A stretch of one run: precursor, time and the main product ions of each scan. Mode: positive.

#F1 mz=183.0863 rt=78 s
ms2 = [(69.0335, 100), (83.0490, 25), (85.0283, 16), (97.9687, 23), (99.0440, 11), (104.1068, 18), (111.0439, 14), (113.9636, 75), (141.9585, 24), (147.0650, 13)]

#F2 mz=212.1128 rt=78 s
ms2 = [(69.0335, 7), (81.0334, 100), (84.9597, 5), (85.0282, 5), (99.0439, 5), (109.0283, 49), (127.0389, 9), (141.0544, 6), (149.0600, 6), (195.0862, 12)]

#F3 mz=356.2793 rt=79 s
ms2 = [(118.0774, 17), (131.0016, 15), (161.0958, 100), (175.0575, 20), (176.1193, 25), (177.0908, 38), (191.0227, 28), (205.0681, 35), (235.9983, 16), (249.1842, 82)]

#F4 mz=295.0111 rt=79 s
ms2 = [(85.0282, 9), (115.0388, 32), (118.0862, 29), (129.0181, 25), (157.0493, 100), (169.9660, 9), (187.0177, 12), (203.0525, 10), (236.1491, 41), (276.8961, 33)]

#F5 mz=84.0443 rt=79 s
ms2 = [(55.0543, 2), (56.0497, 24), (56.9651, 7), (57.0338, 3), (67.0542, 4), (84.0443, 100)]

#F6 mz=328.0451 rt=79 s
ms2 = [(75.0260, 95), (84.0444, 36), (98.9841, 100), (130.0500, 55), (148.0606, 53), (183.9819, 29), (191.0224, 33), (206.9948, 59), (232.0033, 59), (268.0239, 65)]

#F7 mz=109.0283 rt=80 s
ms2 = [(53.0389, 13), (56.9649, 9), (67.0543, 14), (72.9370, 36), (77.9988, 16), (78.9987, 10), (81.0334, 100), (87.0040, 13), (88.0039, 9), (90.9474, 10)]

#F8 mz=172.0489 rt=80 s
ms2 = [(98.9752, 28), (111.0199, 56), (113.9401, 31), (119.0175, 32), (120.0254, 88), (126.0256, 30), (129.0306, 28), (130.9663, 100), (131.0015, 59), (132.0035, 50)]

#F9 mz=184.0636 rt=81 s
ms2 = [(69.0335, 46), (83.0490, 11), (85.0283, 7), (99.0438, 6), (104.1068, 100), (111.0438, 5), (147.0651, 4), (184.0636, 95)]

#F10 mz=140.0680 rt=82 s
ms2 = [(74.0963, 47), (81.0334, 5), (81.0699, 6), (83.0489, 4), (95.0854, 11), (96.0782, 4), (98.9614, 7), (108.9611, 4), (116.9632, 5), (140.0680, 100)]

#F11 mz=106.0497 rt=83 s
ms2 = [(56.9649, 6), (60.0445, 100), (66.0044, 7), (75.0096, 11), (79.0540, 8), (88.0390, 15), (91.0539, 5), (106.0500, 6)]

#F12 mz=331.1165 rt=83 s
ms2 = [(84.0443, 12), (91.0541, 4), (98.9838, 6), (102.0550, 4), (104.1069, 15), (130.0499, 17), (140.0680, 7), (148.0601, 17), (184.0636, 100)]

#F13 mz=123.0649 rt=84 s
ms2 = [(56.9648, 18), (61.0075, 40), (69.0335, 100), (70.0126, 27), (79.0177, 17), (79.0540, 30), (81.0697, 35), (87.0439, 49), (95.0489, 40), (113.9635, 18)]

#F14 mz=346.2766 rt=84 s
ms2 = [(69.0334, 6), (75.0260, 100), (89.0416, 4), (93.0367, 10), (117.0728, 15), (242.2299, 6), (286.2193, 62), (287.2226, 5), (304.2296, 23)]

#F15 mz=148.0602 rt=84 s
ms2 = [(84.0443, 100), (85.0476, 4), (102.0549, 21), (130.0498, 42), (148.0604, 6)]

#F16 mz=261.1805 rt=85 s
ms2 = [(81.0331, 6), (85.0281, 5), (86.0962, 4), (118.0862, 27), (144.1018, 100), (172.0489, 8), (243.1384, 7), (244.1347, 24)]

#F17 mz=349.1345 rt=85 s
ms2 = [(60.0557, 6), (70.0650, 15), (116.0706, 7), (158.0922, 8), (175.1188, 100), (184.0642, 6), (276.8954, 5), (294.9062, 17), (295.9057, 6), (296.9045, 8)]

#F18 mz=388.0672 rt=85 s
ms2 = [(69.0333, 17), (81.0334, 40), (85.0282, 41), (109.0282, 18), (169.9653, 29), (173.9609, 17), (199.9754, 21), (202.0591, 20), (205.0680, 100), (206.0455, 70)]

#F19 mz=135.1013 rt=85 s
ms2 = [(57.0336, 4), (69.0335, 9), (73.0647, 100), (74.0235, 6), (74.0678, 5), (89.0595, 22)]

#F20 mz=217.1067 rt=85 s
ms2 = [(69.0699, 14), (81.0334, 9), (83.0491, 22), (85.0284, 39), (101.0596, 10), (111.0439, 49), (118.0861, 58), (155.0701, 100), (173.0807, 80), (217.1064, 57)]

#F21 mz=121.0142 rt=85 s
ms2 = [(56.0497, 29), (56.9992, 19), (58.0651, 17), (66.0045, 52), (74.0598, 53), (75.0096, 100), (84.0150, 36), (84.9595, 25), (93.0696, 15), (116.9631, 47)]

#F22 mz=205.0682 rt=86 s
ms2 = [(85.0283, 17), (86.0962, 7), (138.0548, 13), (144.0652, 5), (145.9296, 5), (146.9723, 6), (149.0231, 32), (163.9397, 5), (187.9763, 6), (205.0680, 100)]

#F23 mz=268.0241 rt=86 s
ms2 = [(115.9552, 32), (131.0014, 75), (133.9663, 18), (136.0619, 36), (145.9656, 27), (172.0487, 30), (177.0069, 100), (177.0906, 31), (195.1012, 58), (208.0029, 27)]

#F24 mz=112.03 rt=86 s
ms2 = [(56.9650, 23), (56.9994, 15), (66.0045, 67), (67.0543, 9), (75.0096, 100), (82.0174, 11), (84.0149, 42), (91.0225, 4)]

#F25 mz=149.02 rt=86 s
ms2 = [(73.0648, 7), (84.0443, 100), (85.0476, 9), (102.0548, 21), (130.0497, 31), (131.0534, 5), (149.0231, 23)]

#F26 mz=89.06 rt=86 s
ms2 = [(56.9649, 24), (61.0286, 100), (70.0650, 21), (72.0444, 34), (72.0806, 15), (89.0596, 15)]

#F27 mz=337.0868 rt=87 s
ms2 = [(88.0392, 37), (114.0550, 22), (131.0017, 13), (151.0074, 12), (204.0498, 61), (222.0604, 12), (244.1347, 100), (245.1377, 24), (259.0570, 14), (294.9053, 10)]

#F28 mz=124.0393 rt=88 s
ms2 = [(69.0335, 63), (79.0542, 29), (80.0493, 17), (81.0699, 36), (87.0437, 27), (95.0490, 29), (97.0281, 29), (113.9633, 29), (113.9850, 17), (124.0392, 100)]

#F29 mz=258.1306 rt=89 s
ms2 = [(104.1069, 12), (124.0393, 7), (140.0680, 9), (155.0677, 30), (171.0627, 100), (184.0639, 10), (217.0686, 19), (234.9391, 8), (239.0704, 6), (258.1314, 29)]

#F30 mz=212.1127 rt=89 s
ms2 = [(69.0335, 5), (81.0334, 100), (85.0283, 4), (104.1068, 4), (109.0283, 45), (127.0388, 9), (141.0546, 5), (195.0861, 14)]

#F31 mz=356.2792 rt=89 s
ms2 = [(81.0334, 22), (109.0280, 9), (118.0776, 18), (161.0958, 100), (176.1192, 30), (177.0907, 33), (205.0681, 10), (235.9976, 18), (237.0044, 10), (249.1846, 84)]

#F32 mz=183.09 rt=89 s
ms2 = [(61.0286, 4), (69.0335, 61), (83.0490, 15), (85.0283, 10), (87.0439, 5), (99.0439, 9), (104.1068, 100), (111.0439, 9), (129.0544, 7), (147.0650, 10)]

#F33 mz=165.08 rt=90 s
ms2 = [(57.0338, 12), (69.0335, 100), (73.0648, 12), (83.0491, 28), (85.0283, 29), (99.0441, 16), (111.0439, 16), (129.0545, 15), (146.9738, 17), (147.0650, 19)]

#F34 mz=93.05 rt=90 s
ms2 = [(56.9649, 5), (57.0337, 100), (75.0260, 12), (75.0440, 7)]

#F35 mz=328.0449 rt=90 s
ms2 = [(75.0260, 59), (98.9840, 100), (115.9552, 24), (145.9660, 24), (169.9661, 19), (173.9609, 21), (183.9816, 32), (206.9950, 28), (232.0023, 63), (268.0234, 77)]

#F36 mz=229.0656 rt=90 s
ms2 = [(69.0335, 10), (112.0281, 15), (113.9635, 10), (135.0233, 13), (137.0190, 13), (163.0440, 18), (172.0490, 12), (173.0392, 11), (187.9773, 34), (209.0601, 100)]

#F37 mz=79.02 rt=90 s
ms2 = [(61.0108, 22), (62.0186, 4), (63.9979, 63), (79.0212, 100)]

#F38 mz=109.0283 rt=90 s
ms2 = [(53.0389, 16), (67.0543, 19), (72.9371, 17), (77.9984, 6), (81.0334, 100), (81.0697, 6), (82.0365, 6), (109.0284, 6)]

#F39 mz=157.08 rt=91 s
ms2 = [(66.0044, 37), (75.0096, 75), (96.0149, 46), (102.0149, 46), (111.0201, 85), (112.0280, 100), (115.9641, 32), (126.0254, 40), (131.0015, 61), (157.0835, 60)]

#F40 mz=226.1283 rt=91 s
ms2 = [(57.0336, 7), (61.0284, 20), (69.0334, 15), (85.0283, 100), (91.0389, 13), (97.0284, 32), (99.0440, 7), (99.9689, 7), (127.0388, 26), (145.0494, 17)]

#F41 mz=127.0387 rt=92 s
ms2 = [(66.0045, 51), (69.0334, 23), (75.0096, 100), (81.0334, 86), (81.0697, 49), (83.0854, 48), (84.0147, 36), (109.0282, 28), (109.1010, 25), (127.0389, 39)]

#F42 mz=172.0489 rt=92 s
ms2 = [(67.0541, 29), (109.1012, 42), (111.0438, 26), (112.9909, 26), (113.9403, 33), (120.0252, 30), (127.0331, 27), (130.9662, 100), (131.0013, 48), (132.0037, 33)]

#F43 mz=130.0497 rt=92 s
ms2 = [(55.0545, 13), (69.0698, 13), (70.0651, 14), (73.0647, 17), (75.0260, 32), (83.0853, 11), (84.0443, 100), (84.0807, 46), (88.0756, 14), (130.0502, 23)]

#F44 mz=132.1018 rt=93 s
ms2 = [(66.0045, 41), (69.0699, 8), (72.9371, 25), (75.0096, 58), (81.0096, 8), (84.0149, 27), (86.0963, 100), (112.0280, 9), (113.9635, 17), (132.1017, 15)]

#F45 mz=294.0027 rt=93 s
ms2 = [(104.1069, 10), (115.0388, 21), (129.0180, 19), (157.0492, 100), (202.0598, 12)]

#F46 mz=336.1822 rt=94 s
ms2 = [(85.0280, 5), (131.0018, 5), (151.0069, 10), (204.0501, 15), (243.1392, 19), (244.1346, 100), (259.0564, 5), (267.0164, 4), (294.9061, 6)]

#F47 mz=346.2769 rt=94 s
ms2 = [(75.0259, 100), (93.0366, 8), (117.0728, 14), (230.2114, 4), (242.2296, 4), (286.2191, 57), (287.2221, 6), (304.2294, 28)]

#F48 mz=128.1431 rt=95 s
ms2 = [(55.0545, 27), (66.0044, 15), (69.0335, 14), (69.0698, 15), (71.0492, 10), (75.0096, 31), (83.0489, 10), (83.0853, 47), (84.0148, 14), (128.1432, 100)]

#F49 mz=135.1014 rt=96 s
ms2 = [(73.0647, 100), (89.0596, 21), (113.9636, 8)]

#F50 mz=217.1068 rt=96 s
ms2 = [(69.0699, 10), (83.0490, 20), (101.0597, 10), (111.0439, 47), (131.0014, 27), (155.0700, 100), (173.0807, 79), (177.0064, 11), (199.0964, 9), (217.1063, 57)]

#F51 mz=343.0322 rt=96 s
ms2 = [(85.0282, 19), (105.0333, 25), (146.9741, 12), (163.0750, 17), (164.9844, 31), (206.9945, 100), (218.9952, 16), (221.9813, 31), (232.0029, 18), (325.0195, 15)]

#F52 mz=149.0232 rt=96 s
ms2 = [(59.0493, 16), (73.0647, 32), (84.0443, 23), (89.9398, 5), (102.0547, 4), (121.0282, 14), (130.0497, 7), (130.9660, 7), (132.0034, 5), (149.0231, 100)]

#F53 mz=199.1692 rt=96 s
ms2 = [(69.0335, 98), (69.0699, 82), (85.0283, 31), (96.9608, 100), (111.1167, 32), (114.9714, 31), (117.9347, 31), (128.9506, 79), (147.0649, 39), (158.9608, 29)]

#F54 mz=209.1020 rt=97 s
ms2 = [(85.0283, 63), (101.0404, 50), (112.0279, 43), (115.9553, 100), (129.0181, 55), (131.0014, 33), (133.9658, 51), (135.0230, 53), (145.9659, 40), (160.9527, 32)]

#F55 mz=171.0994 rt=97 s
ms2 = [(69.0698, 22), (83.0852, 15), (89.0706, 19), (89.9397, 21), (107.0854, 19), (112.9558, 16), (130.9662, 100), (131.0014, 31), (135.1165, 17), (171.0993, 26)]

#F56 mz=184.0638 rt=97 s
ms2 = [(69.0335, 19), (83.0491, 4), (98.9612, 6), (99.9690, 14), (104.1068, 100), (105.1101, 4), (113.9635, 11), (114.9562, 5), (117.9796, 8), (184.0636, 97)]

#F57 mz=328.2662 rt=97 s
ms2 = [(75.0260, 77), (98.9840, 100), (115.9549, 6), (117.0729, 8), (183.9817, 8), (191.0235, 14), (199.9766, 6), (232.0026, 16), (268.0246, 21), (286.2190, 6)]

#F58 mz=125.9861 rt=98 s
ms2 = [(69.0335, 38), (79.0541, 36), (81.0335, 71), (81.0698, 83), (84.9596, 100), (89.9398, 51), (97.0284, 28), (109.0285, 37), (109.0648, 28), (109.1014, 44)]

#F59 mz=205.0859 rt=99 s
ms2 = [(55.9347, 15), (73.9449, 15), (96.9608, 26), (113.9635, 17), (128.9504, 28), (135.9452, 16), (145.9296, 55), (149.0232, 100), (163.9402, 53), (187.9772, 15)]

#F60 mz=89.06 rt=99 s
ms2 = [(56.9648, 46), (61.0286, 100), (70.0650, 42), (72.0443, 84), (72.0806, 35), (89.0594, 10)]

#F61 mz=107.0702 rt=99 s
ms2 = [(56.9650, 83), (56.9992, 7), (66.0045, 61), (75.0096, 100), (79.0541, 69), (82.0171, 7), (84.0148, 24), (89.0594, 12), (91.0542, 85), (105.0696, 23)]

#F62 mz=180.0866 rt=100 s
ms2 = [(69.0335, 39), (73.0284, 28), (85.0283, 62), (89.0597, 35), (95.9729, 33), (97.0283, 27), (105.0334, 49), (111.9681, 100), (127.0390, 25), (139.9632, 29)]

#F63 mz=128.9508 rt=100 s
ms2 = [(55.0545, 78), (59.0492, 17), (68.9973, 22), (69.0700, 56), (71.0492, 26), (83.0854, 100), (84.0443, 44), (84.0810, 26), (88.0756, 19), (111.0805, 36)]

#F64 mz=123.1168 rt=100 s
ms2 = [(56.9650, 50), (61.0075, 70), (67.0541, 21), (69.0334, 22), (70.0126, 100), (79.0178, 46), (79.0540, 40), (81.0697, 55), (95.0490, 56), (123.1167, 31)]

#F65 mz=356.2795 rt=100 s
ms2 = [(118.0775, 18), (160.1246, 7), (161.0959, 100), (162.0997, 9), (176.1194, 34), (177.0907, 38), (249.1847, 91), (250.1891, 9)]

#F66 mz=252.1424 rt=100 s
ms2 = [(57.0336, 8), (58.0653, 100), (59.0491, 8), (120.0569, 93), (121.0599, 8), (149.0234, 74), (152.0468, 9), (161.9617, 7), (162.1033, 8), (163.0750, 21)]

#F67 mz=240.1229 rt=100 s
ms2 = [(59.0493, 8), (60.0809, 100), (105.0335, 28), (135.0438, 43), (139.0388, 75), (163.0385, 24), (163.0749, 19), (164.9850, 7), (181.0493, 64), (240.1226, 58)]

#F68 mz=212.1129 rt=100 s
ms2 = [(81.0334, 100), (89.0594, 8), (95.0852, 8), (105.0333, 13), (109.0283, 50), (127.0386, 10), (131.0014, 11), (141.0545, 8), (149.0597, 23), (195.0866, 15)]

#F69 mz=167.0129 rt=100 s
ms2 = [(59.0492, 8), (73.0647, 22), (84.9595, 100), (105.0334, 6), (105.9630, 16), (107.0853, 7), (111.0201, 7), (126.9716, 8), (149.0232, 17), (149.0446, 10)]

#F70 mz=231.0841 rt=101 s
ms2 = [(84.9595, 8), (85.0283, 100), (86.0962, 14), (113.9641, 32), (116.9630, 16), (128.9508, 9), (158.0124, 9), (173.0809, 7), (190.9875, 26), (231.0831, 47)]

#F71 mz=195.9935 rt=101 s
ms2 = [(81.0334, 100), (89.0595, 14), (109.0283, 23), (113.9402, 21), (131.0014, 36), (148.9743, 14), (154.9666, 14), (163.0750, 50), (166.9845, 13), (177.0909, 18)]

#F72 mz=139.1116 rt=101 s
ms2 = [(56.9650, 60), (83.0490, 49), (84.9596, 54), (93.0698, 45), (98.9612, 100), (111.0439, 61), (112.0390, 46), (116.9717, 44), (122.0238, 35), (139.1115, 53)]

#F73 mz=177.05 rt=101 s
ms2 = [(84.0443, 8), (96.9609, 21), (113.9635, 8), (117.9346, 9), (128.9506, 19), (131.0015, 10), (135.9453, 7), (149.0232, 100), (150.0263, 6), (160.0754, 14)]

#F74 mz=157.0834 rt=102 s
ms2 = [(69.0698, 28), (78.9968, 16), (93.0697, 18), (97.0646, 21), (106.9917, 16), (111.0803, 17), (111.9682, 48), (115.9638, 74), (139.1118, 18), (157.0835, 100)]

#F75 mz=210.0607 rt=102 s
ms2 = [(85.0282, 30), (105.0332, 19), (111.0075, 38), (115.9555, 40), (129.0181, 100), (133.9660, 25), (139.0024, 57), (145.9660, 19), (149.0594, 37), (157.0124, 22)]

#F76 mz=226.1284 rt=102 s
ms2 = [(61.0285, 24), (69.0335, 21), (85.0283, 100), (91.0388, 12), (97.0283, 40), (99.0439, 11), (99.9689, 15), (127.0389, 34), (143.9589, 11), (145.0495, 22)]

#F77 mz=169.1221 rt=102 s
ms2 = [(89.0595, 57), (93.0698, 35), (107.0854, 100), (107.9596, 27), (109.1010, 32), (123.1165, 38), (128.9505, 70), (133.1011, 28), (141.0545, 24), (151.0964, 33)]

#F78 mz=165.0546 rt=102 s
ms2 = [(59.0492, 24), (69.0332, 40), (72.9369, 22), (73.0647, 100), (74.9527, 12), (90.9475, 22), (118.9423, 39), (123.0437, 62), (124.9561, 46), (142.9667, 46)]

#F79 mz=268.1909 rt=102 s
ms2 = [(74.0599, 27), (98.9839, 10), (131.0013, 21), (136.0613, 20), (150.9899, 7), (161.0948, 6), (163.0744, 6), (177.0067, 31), (177.0906, 59), (195.1012, 100)]

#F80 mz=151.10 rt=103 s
ms2 = [(59.0493, 7), (73.0647, 98), (89.0596, 100), (93.0699, 12), (107.0854, 21), (109.0646, 7), (117.0909, 18), (132.0038, 7), (133.1011, 9), (135.1014, 39)]

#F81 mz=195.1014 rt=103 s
ms2 = [(81.0334, 100), (85.0281, 15), (89.0595, 21), (109.0282, 27), (113.9403, 18), (131.0014, 35), (148.9746, 14), (163.0751, 81), (166.9845, 18), (177.0908, 30)]

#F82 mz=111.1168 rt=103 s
ms2 = [(56.9650, 100), (61.0075, 70), (66.0044, 36), (69.0699, 63), (70.0126, 95), (75.0097, 51), (78.9988, 64), (79.0176, 30), (88.0041, 93), (89.0018, 32)]

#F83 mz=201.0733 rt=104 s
ms2 = [(69.0334, 25), (96.9608, 71), (113.9638, 47), (114.9714, 25), (117.9346, 27), (128.9506, 67), (137.9641, 100), (155.9744, 26), (159.9461, 47), (201.0728, 42)]

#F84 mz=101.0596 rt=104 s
ms2 = [(55.0545, 100), (56.9650, 40), (59.0494, 35), (59.0605, 14), (70.0125, 18), (74.0964, 34), (83.0490, 95), (83.0854, 25), (85.0284, 19), (101.0597, 56)]

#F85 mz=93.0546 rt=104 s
ms2 = [(56.9651, 13), (57.0337, 100), (74.0600, 15), (75.0260, 35)]

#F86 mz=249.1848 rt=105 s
ms2 = [(118.0775, 26), (126.0551, 5), (131.0014, 5), (138.0549, 26), (160.1248, 7), (161.0959, 100), (162.0996, 6), (176.1192, 6)]

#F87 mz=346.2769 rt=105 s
ms2 = [(75.0260, 100), (89.0414, 4), (93.0367, 8), (117.0728, 14), (153.0178, 6), (242.2297, 5), (286.2193, 59), (287.2220, 8), (304.2297, 29), (305.2318, 4)]

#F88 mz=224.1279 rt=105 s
ms2 = [(60.0810, 100), (119.0491, 28), (123.0440, 51), (147.0440, 46), (149.0233, 70), (150.0266, 12), (165.0546, 95), (166.0580, 7), (177.0544, 5), (224.1279, 64)]

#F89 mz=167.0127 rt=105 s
ms2 = [(84.9597, 13), (89.0595, 100), (93.0696, 15), (105.9627, 17), (107.0853, 31), (109.1010, 10), (123.1167, 14), (133.0856, 20), (133.1008, 10), (151.0962, 59)]

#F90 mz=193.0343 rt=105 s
ms2 = [(68.9972, 25), (107.9597, 13), (111.0076, 72), (129.0181, 91), (129.9950, 19), (139.0024, 100), (145.9899, 13), (146.9737, 27), (157.0133, 14), (164.9845, 42)]

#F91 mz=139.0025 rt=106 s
ms2 = [(56.9650, 33), (68.9971, 81), (83.0490, 36), (84.9595, 28), (93.0697, 25), (98.9611, 32), (111.0074, 32), (111.0439, 39), (112.0391, 100), (122.0235, 55)]

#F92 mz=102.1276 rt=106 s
ms2 = [(56.9650, 19), (59.0491, 4), (60.0444, 6), (61.0073, 6), (70.0126, 7), (74.0598, 6), (74.0963, 14), (84.9595, 11), (85.0281, 9), (102.1275, 100)]

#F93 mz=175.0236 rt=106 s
ms2 = [(68.9971, 44), (84.0443, 20), (84.9595, 12), (106.9920, 13), (111.0075, 60), (128.0702, 8), (129.0180, 47), (130.0497, 10), (130.0859, 8), (139.0023, 100)]

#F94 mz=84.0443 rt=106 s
ms2 = [(55.0543, 7), (56.0496, 26), (57.0337, 6), (58.9920, 4), (67.0164, 5), (84.0443, 100)]

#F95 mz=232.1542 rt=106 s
ms2 = [(60.0808, 10), (72.0806, 11), (74.0597, 6), (85.0283, 100), (86.0963, 8), (115.9555, 6), (144.0656, 13), (173.0808, 10), (190.9870, 6), (232.1539, 30)]

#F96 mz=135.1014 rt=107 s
ms2 = [(73.0647, 100), (89.0596, 23), (91.0539, 5)]

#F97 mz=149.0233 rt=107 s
ms2 = [(59.0493, 20), (73.0647, 35), (84.0442, 5), (89.9397, 4), (105.0334, 5), (108.9042, 3), (121.0282, 16), (130.9664, 6), (132.0034, 7), (149.0231, 100)]

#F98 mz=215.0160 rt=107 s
ms2 = [(77.0383, 5), (95.0852, 5), (109.1009, 6), (116.0705, 6), (118.0279, 6), (127.9791, 11), (129.9949, 100), (145.9898, 62), (173.9848, 36), (215.0156, 88)]

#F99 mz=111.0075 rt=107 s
ms2 = [(56.9650, 89), (61.0074, 66), (68.9971, 100), (69.0699, 37), (70.0125, 74), (78.9987, 62), (79.0177, 25), (88.0041, 96), (89.0016, 32), (98.9611, 27)]

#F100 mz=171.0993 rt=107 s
ms2 = [(67.0541, 36), (84.0442, 24), (95.0853, 24), (104.0084, 23), (109.1011, 60), (113.9401, 35), (128.0708, 57), (130.9665, 42), (132.0037, 100), (155.0699, 33)]

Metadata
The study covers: Bacteria, Fungi
MS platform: Q Exactive Plus
Extract: ethanol swab extract
Method: reverse phase LC-MS/MS, Q Exactive Plus
Material: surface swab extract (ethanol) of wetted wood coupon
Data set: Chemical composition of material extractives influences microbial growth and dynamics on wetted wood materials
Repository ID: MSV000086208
